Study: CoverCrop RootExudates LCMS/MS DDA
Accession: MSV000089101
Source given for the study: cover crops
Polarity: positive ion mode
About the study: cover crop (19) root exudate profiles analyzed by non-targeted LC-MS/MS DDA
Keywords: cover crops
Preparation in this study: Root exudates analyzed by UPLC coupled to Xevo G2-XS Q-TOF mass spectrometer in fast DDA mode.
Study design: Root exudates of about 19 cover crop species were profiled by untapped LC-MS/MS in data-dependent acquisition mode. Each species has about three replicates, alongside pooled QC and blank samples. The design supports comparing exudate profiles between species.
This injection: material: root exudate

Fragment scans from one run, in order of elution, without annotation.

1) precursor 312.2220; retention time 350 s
107.085 : 8
131.085 : 10
138.129 : 8
148.111 : 7
148.118 : 6
166.124 : 82
184.134 : 100
185.140 : 6
212.165 : 9
227.109 : 18

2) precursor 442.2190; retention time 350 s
112.116 : 33
114.097 : 100
115.097 : 30
149.026 : 31
212.179 : 46
228.161 : 37
303.679 : 27
307.227 : 35
310.256 : 39
314.236 : 30

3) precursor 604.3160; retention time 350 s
171.068 : 66
199.079 : 63
265.111 : 86
284.209 : 78
344.656 : 63
385.136 : 73
509.296 : 74
531.399 : 88
532.413 : 65
564.742 : 100

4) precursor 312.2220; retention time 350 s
138.129 : 10
166.123 : 56
166.132 : 12
167.113 : 8
184.135 : 100
211.114 : 9
227.105 : 12
267.176 : 14
285.184 : 10
285.200 : 9

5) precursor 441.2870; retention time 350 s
114.092 : 100
114.102 : 15
115.097 : 7
196.164 : 7
196.171 : 18
210.150 : 9
212.177 : 10
228.162 : 12
309.262 : 7
341.244 : 6

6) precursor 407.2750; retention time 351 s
114.091 : 100
115.094 : 9
196.171 : 27
213.197 : 10
227.177 : 11
309.253 : 9
322.253 : 11
323.268 : 12
333.271 : 9
390.309 : 10

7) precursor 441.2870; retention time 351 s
114.092 : 100
155.133 : 6
166.124 : 6
196.167 : 7
196.178 : 7
227.180 : 6
228.156 : 16
279.208 : 5
309.256 : 7
341.245 : 7

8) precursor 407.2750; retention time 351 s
114.090 : 100
114.099 : 36
115.095 : 30
196.171 : 15
209.169 : 25
213.196 : 17
213.206 : 20
220.185 : 24
268.214 : 18
326.284 : 25

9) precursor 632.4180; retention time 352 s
492.134 : 100

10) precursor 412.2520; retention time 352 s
114.091 : 19
126.131 : 14
149.024 : 49
207.070 : 33
219.107 : 11
231.101 : 17
285.176 : 11
285.189 : 32
394.274 : 100
395.284 : 24

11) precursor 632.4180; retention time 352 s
580.205 : 100

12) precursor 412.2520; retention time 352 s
126.126 : 14
201.092 : 15
205.089 : 15
207.065 : 17
219.102 : 13
231.103 : 37
285.183 : 37
285.198 : 14
394.275 : 100
395.282 : 21

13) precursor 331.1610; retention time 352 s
285.185 : 100
286.188 : 15
313.181 : 11

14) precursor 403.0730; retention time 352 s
149.023 : 68
150.028 : 3
171.006 : 21
185.060 : 2
197.044 : 2
207.066 : 67
208.070 : 5
229.047 : 100
230.054 : 9
363.141 : 3

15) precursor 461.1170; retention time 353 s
149.023 : 47
157.053 : 8
207.067 : 36
215.087 : 6
247.061 : 6
265.109 : 100
266.114 : 19
403.222 : 30
404.228 : 8
445.722 : 5

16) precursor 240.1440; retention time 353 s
157.100 : 6
184.113 : 8
196.113 : 7
198.125 : 8
210.128 : 100
211.136 : 18
224.142 : 27
224.155 : 10
225.153 : 51
226.160 : 7

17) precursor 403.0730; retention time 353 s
149.024 : 62
150.033 : 2
171.006 : 22
207.066 : 67
208.067 : 5
208.076 : 2
229.047 : 100
230.051 : 8
363.138 : 3

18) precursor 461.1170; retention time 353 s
149.022 : 23
207.066 : 39
207.082 : 7
215.091 : 7
265.108 : 75
266.117 : 11
269.191 : 5
284.174 : 5
403.222 : 100
404.226 : 6

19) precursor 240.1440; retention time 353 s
109.106 : 6
159.024 : 7
184.112 : 7
198.129 : 8
210.129 : 100
211.135 : 16
224.143 : 28
225.148 : 11
225.158 : 9
226.157 : 5

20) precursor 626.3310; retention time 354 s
263.107 : 100
265.108 : 60
296.145 : 96
297.236 : 75
341.254 : 61
438.205 : 79
499.386 : 59
609.364 : 56

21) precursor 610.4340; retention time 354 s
114.092 : 62
228.161 : 60
341.249 : 74
416.327 : 54
538.409 : 46
538.915 : 90
601.436 : 47
601.456 : 53
601.947 : 100
602.450 : 46

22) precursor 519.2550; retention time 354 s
114.093 : 61
149.026 : 64
207.071 : 100
259.188 : 44
268.224 : 73
333.280 : 60
352.956 : 68
421.248 : 51
439.364 : 54
498.804 : 46

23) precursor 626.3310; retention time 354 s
207.066 : 36
324.249 : 100
340.761 : 32
341.250 : 32
375.122 : 62
458.770 : 44
497.868 : 53
536.330 : 32
585.476 : 51
608.349 : 33

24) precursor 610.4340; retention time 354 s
114.090 : 32
341.244 : 54
397.314 : 37
453.355 : 44
481.865 : 32
537.918 : 50
538.415 : 27
601.923 : 32
601.954 : 100
602.437 : 33

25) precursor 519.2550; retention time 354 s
114.095 : 48
149.022 : 87
195.112 : 48
210.151 : 63
224.140 : 49
296.259 : 100
307.216 : 51
318.003 : 47
350.271 : 51
435.341 : 50

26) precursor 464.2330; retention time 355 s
114.091 : 76
119.087 : 70
183.121 : 67
208.077 : 87
213.005 : 96
311.689 : 80
361.026 : 97
376.211 : 67
419.061 : 83
423.206 : 100

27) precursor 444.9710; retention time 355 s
114.090 : 100
196.164 : 32
210.153 : 48
213.200 : 29
227.191 : 22
228.161 : 31
326.286 : 40
341.255 : 23
404.104 : 24
439.367 : 22

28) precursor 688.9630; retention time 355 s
128.076 : 100
493.343 : 71
538.423 : 48
575.362 : 97
604.129 : 57
659.162 : 78

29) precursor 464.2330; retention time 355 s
112.112 : 41
114.093 : 64
119.087 : 32
196.161 : 28
213.006 : 100
232.120 : 40
262.196 : 34
289.038 : 37
419.069 : 34
447.275 : 34

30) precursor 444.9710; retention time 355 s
100.112 : 25
114.092 : 100
114.097 : 33
155.126 : 25
212.175 : 19
220.193 : 17
227.186 : 19
268.210 : 23
322.255 : 17
404.115 : 22

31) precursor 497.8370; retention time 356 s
114.091 : 100
114.101 : 24
196.169 : 14
210.148 : 17
227.175 : 14
228.160 : 25
245.185 : 16
268.215 : 29
302.749 : 16
341.249 : 20

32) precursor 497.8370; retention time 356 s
114.093 : 100
196.174 : 12
210.149 : 13
228.152 : 13
228.163 : 19
268.213 : 13
279.209 : 9
309.256 : 11
341.246 : 14
425.328 : 9

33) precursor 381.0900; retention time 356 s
121.029 : 4
149.023 : 100
150.027 : 4
157.046 : 2
174.975 : 2
207.064 : 31
207.075 : 11

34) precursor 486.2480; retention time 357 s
89.061 : 72
114.098 : 100
123.125 : 41
133.109 : 62
151.122 : 47
389.828 : 53
439.357 : 51
442.248 : 43
478.254 : 54
479.254 : 53

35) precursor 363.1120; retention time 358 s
107.056 : 35
114.089 : 41
114.099 : 46
207.063 : 40
224.130 : 39
281.150 : 41
281.169 : 59
305.102 : 100
305.141 : 42
308.254 : 31

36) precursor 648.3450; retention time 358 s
326.253 : 47
342.173 : 57
386.149 : 48
432.318 : 45
469.288 : 56
503.788 : 100
522.235 : 65
549.357 : 45
594.359 : 47
600.218 : 55

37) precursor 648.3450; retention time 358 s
219.143 : 100
267.093 : 68
294.716 : 71
348.171 : 68
359.284 : 100
369.810 : 69
396.651 : 68
524.372 : 86
549.817 : 72
620.884 : 68

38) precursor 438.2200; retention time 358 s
112.112 : 100
149.023 : 27
193.049 : 78
193.059 : 33
247.057 : 20
265.110 : 15
291.088 : 95
339.286 : 14
395.270 : 50
438.220 : 20

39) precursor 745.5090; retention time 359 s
245.042 : 1
417.007 : 1
425.086 : 1
486.673 : 1
513.570 : 1
543.310 : 1
557.300 : 1
557.716 : 1
641.175 : 1
745.517 : 100

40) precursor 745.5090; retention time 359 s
529.180 : 1
580.958 : 1
583.763 : 1
623.610 : 1
627.670 : 1
745.518 : 100

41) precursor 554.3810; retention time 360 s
114.092 : 100
228.159 : 69
268.214 : 53
341.244 : 34
361.320 : 28
409.334 : 50
416.319 : 45
481.876 : 57
482.370 : 37
554.388 : 62

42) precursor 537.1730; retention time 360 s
149.024 : 5
189.058 : 3
207.065 : 10
229.049 : 3
265.107 : 100
266.108 : 8
273.097 : 7
479.150 : 2
479.165 : 3
520.271 : 3

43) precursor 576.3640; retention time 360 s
207.062 : 55
219.147 : 55
229.051 : 56
250.235 : 63
265.109 : 100
356.757 : 54
447.329 : 88
457.120 : 54
513.872 : 50
566.422 : 47

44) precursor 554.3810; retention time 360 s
114.089 : 94
114.096 : 66
228.159 : 73
245.184 : 40
268.213 : 62
324.756 : 39
341.249 : 100
481.874 : 66
482.379 : 41
545.393 : 41

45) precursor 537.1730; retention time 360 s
149.030 : 2
207.064 : 12
207.073 : 7
208.073 : 2
265.108 : 100
266.113 : 11
273.097 : 7
395.215 : 2
479.155 : 6

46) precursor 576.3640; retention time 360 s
207.065 : 47
207.074 : 42
265.111 : 100
267.180 : 46
512.357 : 44
563.089 : 59

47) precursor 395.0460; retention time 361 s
121.029 : 3
149.024 : 100
150.028 : 5
171.006 : 16
207.066 : 57
208.072 : 3
229.047 : 36
230.052 : 3

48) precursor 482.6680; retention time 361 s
114.092 : 100
182.154 : 16
196.176 : 20
209.165 : 18
210.150 : 19
213.196 : 15
213.209 : 14
227.187 : 17
323.247 : 15
359.293 : 19

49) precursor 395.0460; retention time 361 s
121.031 : 3
149.023 : 100
150.028 : 4
171.006 : 22
185.060 : 2
207.065 : 60
208.073 : 2
229.047 : 37
230.052 : 3

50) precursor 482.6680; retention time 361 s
112.108 : 17
114.093 : 100
166.124 : 14
210.149 : 17
268.213 : 13
276.731 : 15
322.251 : 21
324.277 : 12
341.264 : 22
400.189 : 14

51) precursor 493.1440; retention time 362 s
149.023 : 26
171.065 : 9
189.055 : 5
207.066 : 23
229.068 : 22
265.107 : 100
266.110 : 14
269.101 : 45
270.104 : 6
287.093 : 5

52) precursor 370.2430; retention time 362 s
83.094 : 11
114.093 : 100
115.092 : 13
148.124 : 15
149.026 : 9
155.131 : 18
196.177 : 19
213.196 : 21
276.722 : 10
326.281 : 10

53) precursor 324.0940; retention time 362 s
121.066 : 20
133.065 : 71
135.044 : 100
148.076 : 10
176.072 : 40
188.071 : 24
216.064 : 19
280.099 : 32
295.118 : 23
295.132 : 12

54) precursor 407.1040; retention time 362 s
114.090 : 59
114.097 : 51
196.170 : 17
220.184 : 12
229.067 : 100
229.081 : 14
268.213 : 13
309.267 : 11
327.290 : 17
389.291 : 12

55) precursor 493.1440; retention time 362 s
149.024 : 27
171.065 : 5
207.065 : 21
207.078 : 4
229.068 : 16
265.108 : 100
266.113 : 12
269.100 : 43
270.107 : 6
287.087 : 4

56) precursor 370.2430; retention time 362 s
96.080 : 10
114.092 : 100
148.131 : 14
149.026 : 10
155.131 : 27
196.169 : 14
213.199 : 14
219.117 : 9
266.213 : 19
326.284 : 13

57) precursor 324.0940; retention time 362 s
121.066 : 24
133.065 : 73
135.045 : 100
161.062 : 15
176.070 : 33
176.079 : 14
188.072 : 26
216.071 : 17
280.099 : 33
295.121 : 47

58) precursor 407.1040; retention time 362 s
114.092 : 100
114.103 : 15
120.087 : 12
155.128 : 16
209.182 : 12
213.199 : 16
229.070 : 87
326.162 : 14
326.282 : 13
393.229 : 20

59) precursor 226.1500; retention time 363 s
67.055 : 53
69.074 : 44
79.055 : 88
81.070 : 49
91.056 : 48
93.071 : 100
95.087 : 80
107.091 : 43
121.103 : 40
156.178 : 44

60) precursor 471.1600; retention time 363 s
149.025 : 10
195.064 : 29
213.076 : 30
213.088 : 6
281.099 : 100
282.103 : 6
299.112 : 71
367.137 : 37
367.154 : 13
385.150 : 39

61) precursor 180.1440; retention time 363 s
79.052 : 33
81.071 : 36
91.054 : 52
93.077 : 30
95.086 : 100
96.086 : 34
98.969 : 43
108.081 : 54
152.054 : 30
165.076 : 29

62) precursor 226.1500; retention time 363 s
79.056 : 69
81.069 : 60
91.056 : 47
93.070 : 100
95.087 : 71
97.101 : 27
107.085 : 52
121.101 : 44
124.114 : 33
131.086 : 23

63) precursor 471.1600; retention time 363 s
171.069 : 5
195.062 : 18
213.075 : 26
281.101 : 100
282.107 : 9
299.112 : 48
300.117 : 13
367.123 : 11
367.140 : 49
385.150 : 47

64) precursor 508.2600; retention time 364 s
286.698 : 52
303.235 : 64
380.282 : 46
436.309 : 100
436.328 : 45
436.805 : 43

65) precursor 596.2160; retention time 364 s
89.058 : 8
149.025 : 100
150.028 : 5
193.050 : 6
237.077 : 10
281.097 : 14
281.108 : 29
282.111 : 4
473.149 : 53
474.153 : 7

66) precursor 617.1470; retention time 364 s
112.111 : 62
114.092 : 91
182.103 : 78
207.069 : 67
323.252 : 66
375.308 : 94
488.381 : 100
545.435 : 64
608.459 : 83
608.950 : 68

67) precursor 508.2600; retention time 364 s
114.096 : 30
196.172 : 33
207.068 : 24
210.149 : 34
246.203 : 23
379.781 : 84
408.785 : 23
417.312 : 40
436.314 : 100
436.816 : 31

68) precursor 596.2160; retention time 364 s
89.063 : 15
149.023 : 100
149.031 : 41
193.049 : 15
237.083 : 12
281.105 : 34
282.105 : 8
362.786 : 6
473.144 : 37
474.150 : 9

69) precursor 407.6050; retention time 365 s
100.111 : 12
114.093 : 100
155.126 : 7
155.134 : 16
196.172 : 12
209.171 : 16
213.200 : 15
220.192 : 9
226.200 : 7
228.171 : 10

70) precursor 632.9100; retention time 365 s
632.402 : 1
632.424 : 1
632.464 : 4
632.498 : 1
632.927 : 100
633.218 : 1
633.270 : 1
633.299 : 1
633.328 : 1
633.356 : 1

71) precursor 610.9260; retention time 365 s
114.091 : 31
416.325 : 38
453.840 : 29
454.331 : 35
490.885 : 32
538.408 : 100
538.906 : 52
545.397 : 42
601.943 : 78
610.924 : 51

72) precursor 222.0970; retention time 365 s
165.071 : 7
165.079 : 4
180.092 : 4
192.080 : 4
194.110 : 4
206.092 : 6
206.101 : 10
207.105 : 100
208.109 : 10
222.099 : 5

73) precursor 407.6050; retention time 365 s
114.092 : 100
148.134 : 7
155.128 : 14
182.153 : 8
196.176 : 18
210.150 : 12
213.193 : 7
228.161 : 9
268.209 : 7
326.278 : 8

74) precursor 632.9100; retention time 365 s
632.407 : 1
632.431 : 1
632.468 : 5
632.927 : 100
633.059 : 1
633.308 : 1
633.359 : 1

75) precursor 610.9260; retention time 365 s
114.092 : 79
228.159 : 40
341.252 : 60
472.869 : 36
481.869 : 67
538.409 : 88
538.907 : 53
539.416 : 43
601.947 : 93
602.445 : 100

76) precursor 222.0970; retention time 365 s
91.057 : 4
165.071 : 3
180.080 : 3
190.066 : 3
206.099 : 17
207.107 : 100
208.108 : 10

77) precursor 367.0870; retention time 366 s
97.032 : 9
107.087 : 8
114.090 : 10
157.101 : 9
219.100 : 24
247.057 : 100
247.072 : 35
248.060 : 8
286.139 : 18
332.215 : 9

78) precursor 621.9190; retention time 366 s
114.094 : 18
436.318 : 31
492.856 : 31
493.354 : 28
549.396 : 100
549.890 : 31
549.917 : 20
556.391 : 28
612.929 : 20
613.434 : 31

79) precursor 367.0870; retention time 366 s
107.086 : 10
128.080 : 9
139.079 : 11
150.142 : 10
182.153 : 10
219.095 : 19
219.102 : 53
247.059 : 100
247.071 : 26
309.170 : 11

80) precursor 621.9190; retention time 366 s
436.323 : 47
492.855 : 79
492.868 : 44
493.353 : 64
549.400 : 100
549.891 : 43
549.913 : 69
556.389 : 47
556.885 : 35
612.935 : 59

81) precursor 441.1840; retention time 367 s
112.112 : 100
112.118 : 65
114.091 : 55
131.086 : 32
166.122 : 29
172.127 : 47
190.129 : 31
220.201 : 29
327.084 : 31
353.120 : 33

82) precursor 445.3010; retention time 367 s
100.115 : 10
114.094 : 100
115.096 : 8
213.193 : 8
213.203 : 9
228.162 : 8
233.086 : 10
260.719 : 11
333.282 : 11
426.863 : 10

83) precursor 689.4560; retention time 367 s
688.962 : 3
689.011 : 1
689.371 : 1
689.470 : 100

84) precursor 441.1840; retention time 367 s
112.111 : 100
114.096 : 34
137.099 : 21
149.029 : 33
211.090 : 19
251.106 : 21
273.279 : 19
332.154 : 29
359.193 : 20
401.179 : 28

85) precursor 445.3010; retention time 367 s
114.092 : 100
196.173 : 14
210.147 : 11
213.199 : 11
227.179 : 7
228.155 : 7
276.726 : 15
322.249 : 9
324.760 : 11
326.284 : 9

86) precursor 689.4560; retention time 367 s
688.945 : 1
688.968 : 2
689.345 : 1
689.386 : 1
689.469 : 100

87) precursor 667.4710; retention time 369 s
114.093 : 36
481.883 : 34
538.398 : 30
594.951 : 44
595.463 : 50
601.941 : 48
602.442 : 25
658.482 : 100
658.968 : 28
658.992 : 34

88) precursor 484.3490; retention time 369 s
265.227 : 12
266.207 : 49
266.217 : 100
267.220 : 22
283.239 : 80
283.252 : 20
284.224 : 78
300.260 : 11
466.371 : 14
484.344 : 16

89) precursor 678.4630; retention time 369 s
492.853 : 35
549.401 : 28
557.919 : 22
605.940 : 71
606.432 : 28
606.453 : 48
612.934 : 26
669.475 : 100
669.982 : 33
670.471 : 38

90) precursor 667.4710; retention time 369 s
114.094 : 12
228.158 : 9
510.372 : 8
529.405 : 8
594.953 : 18
601.938 : 10
602.444 : 13
658.479 : 21
658.975 : 35
667.479 : 100

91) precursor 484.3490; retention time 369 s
265.226 : 27
266.214 : 100
266.230 : 37
267.217 : 41
283.239 : 43
284.222 : 52
284.234 : 30
301.246 : 24
348.166 : 21
391.197 : 28

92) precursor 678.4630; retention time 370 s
341.256 : 48
483.365 : 34
521.362 : 34
549.396 : 61
549.903 : 57
556.418 : 43
606.447 : 88
669.477 : 73
669.973 : 100
670.469 : 46

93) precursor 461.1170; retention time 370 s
149.025 : 32
157.049 : 13
207.069 : 23
215.092 : 26
215.101 : 8
237.074 : 20
247.057 : 100
265.108 : 87
266.110 : 8
287.091 : 31

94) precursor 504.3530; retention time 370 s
114.092 : 100
184.167 : 26
184.176 : 34
196.174 : 33
210.149 : 69
228.159 : 61
268.209 : 41
268.714 : 24
322.252 : 25
480.058 : 31

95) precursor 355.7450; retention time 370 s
114.089 : 79
114.097 : 100
115.094 : 13
115.104 : 18
168.149 : 13
196.172 : 29
250.113 : 13
283.274 : 12
294.224 : 47
310.222 : 14

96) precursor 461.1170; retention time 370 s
149.025 : 29
157.048 : 8
207.066 : 28
215.093 : 19
237.069 : 11
237.079 : 13
247.058 : 88
265.109 : 100
266.113 : 10
287.090 : 20

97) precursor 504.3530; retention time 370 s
114.092 : 100
184.171 : 57
198.152 : 54
210.144 : 35
268.211 : 36
323.245 : 28
325.267 : 58
375.298 : 30
406.207 : 35
447.247 : 53

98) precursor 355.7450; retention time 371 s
100.115 : 35
114.089 : 100
114.097 : 53
122.111 : 19
138.126 : 25
148.118 : 13
166.122 : 27
267.241 : 14
283.247 : 14
294.225 : 63

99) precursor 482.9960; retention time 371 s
114.092 : 100
149.020 : 12
196.166 : 17
210.165 : 12
268.213 : 13
274.980 : 18
276.721 : 14
341.248 : 17
439.368 : 12
465.332 : 17

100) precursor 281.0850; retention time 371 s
109.068 : 93
119.089 : 56
137.056 : 51
138.092 : 54
148.007 : 100
199.119 : 66
227.912 : 91
231.155 : 59
235.140 : 54
253.116 : 49

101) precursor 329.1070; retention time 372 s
121.032 : 62
169.064 : 76
169.070 : 78
197.093 : 78
205.088 : 56
209.057 : 91
227.066 : 86
227.074 : 100
228.085 : 73
241.095 : 66

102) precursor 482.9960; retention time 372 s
114.091 : 100
196.175 : 16
210.141 : 11
210.151 : 15
213.198 : 10
228.161 : 24
245.190 : 13
266.212 : 11
276.725 : 12
361.308 : 12

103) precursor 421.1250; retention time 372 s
111.044 : 10
111.050 : 16
129.056 : 24
149.023 : 44
157.050 : 94
189.058 : 28
207.066 : 100
215.092 : 82
265.107 : 23
273.165 : 12

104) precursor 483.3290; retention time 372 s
100.110 : 22
114.090 : 100
114.096 : 53
196.172 : 39
210.152 : 26
228.163 : 25
268.213 : 26
322.250 : 31
326.281 : 20
439.369 : 21

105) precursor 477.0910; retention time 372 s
114.092 : 53
135.088 : 62
149.021 : 100
149.030 : 43
172.138 : 43
182.156 : 56
265.103 : 56
299.197 : 44
345.248 : 41
441.255 : 44

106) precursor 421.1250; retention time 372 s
87.044 : 23
129.053 : 25
149.024 : 41
157.049 : 100
189.054 : 15
207.065 : 88
207.075 : 29
215.092 : 91
265.110 : 22
273.167 : 16

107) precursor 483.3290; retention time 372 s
114.092 : 100
115.094 : 12
196.166 : 13
220.185 : 11
228.160 : 23
260.221 : 11
308.091 : 16
325.266 : 16
326.282 : 15
474.884 : 13

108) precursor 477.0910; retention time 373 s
112.113 : 64
138.135 : 72
155.135 : 50
210.149 : 72
249.119 : 50
265.105 : 100
396.184 : 83
423.137 : 75
437.225 : 94
446.354 : 46

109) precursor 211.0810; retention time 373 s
153.070 : 60
155.088 : 67
165.070 : 34
167.091 : 23
168.096 : 62
178.078 : 54
181.070 : 46
193.102 : 38
195.091 : 21
196.089 : 100

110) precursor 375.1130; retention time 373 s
114.089 : 21
114.099 : 12
135.128 : 11
197.037 : 19
197.046 : 26
277.178 : 12
290.195 : 22
294.181 : 11
361.242 : 100
369.899 : 15

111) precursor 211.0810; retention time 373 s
152.064 : 19
153.070 : 50
155.087 : 40
167.087 : 23
168.098 : 40
178.077 : 20
178.084 : 28
193.100 : 23
195.083 : 16
196.091 : 100

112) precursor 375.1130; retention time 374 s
114.095 : 21
147.045 : 10
185.191 : 10
197.039 : 48
197.047 : 42
199.145 : 13
214.200 : 10
290.196 : 12
294.189 : 27
361.242 : 100

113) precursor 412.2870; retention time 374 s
100.118 : 11
114.093 : 100
138.130 : 7
166.120 : 10
196.174 : 11
265.232 : 7
266.206 : 7
378.310 : 11
379.301 : 6
397.299 : 10

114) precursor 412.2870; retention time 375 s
100.115 : 21
114.092 : 100
155.133 : 12
166.123 : 17
228.158 : 10
265.227 : 12
279.211 : 19
378.310 : 13
397.311 : 10
412.288 : 14

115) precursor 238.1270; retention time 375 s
180.081 : 100
193.088 : 31
193.096 : 26
194.095 : 78
194.106 : 16
195.099 : 15
207.099 : 11
222.125 : 21
223.137 : 56
238.129 : 13

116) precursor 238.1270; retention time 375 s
157.168 : 9
157.176 : 10
180.082 : 100
192.083 : 14
193.089 : 27
194.098 : 60
195.109 : 11
207.102 : 14
222.131 : 17
223.138 : 46

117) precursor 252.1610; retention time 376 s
79.052 : 21
83.085 : 23
100.117 : 25
107.086 : 57
124.113 : 100
125.099 : 29
193.090 : 32
207.104 : 51
208.120 : 22
237.118 : 53

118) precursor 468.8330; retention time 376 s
100.115 : 19
114.090 : 100
114.098 : 26
196.168 : 34
266.221 : 31
287.251 : 21
296.247 : 35
378.305 : 18
396.337 : 18
397.301 : 23
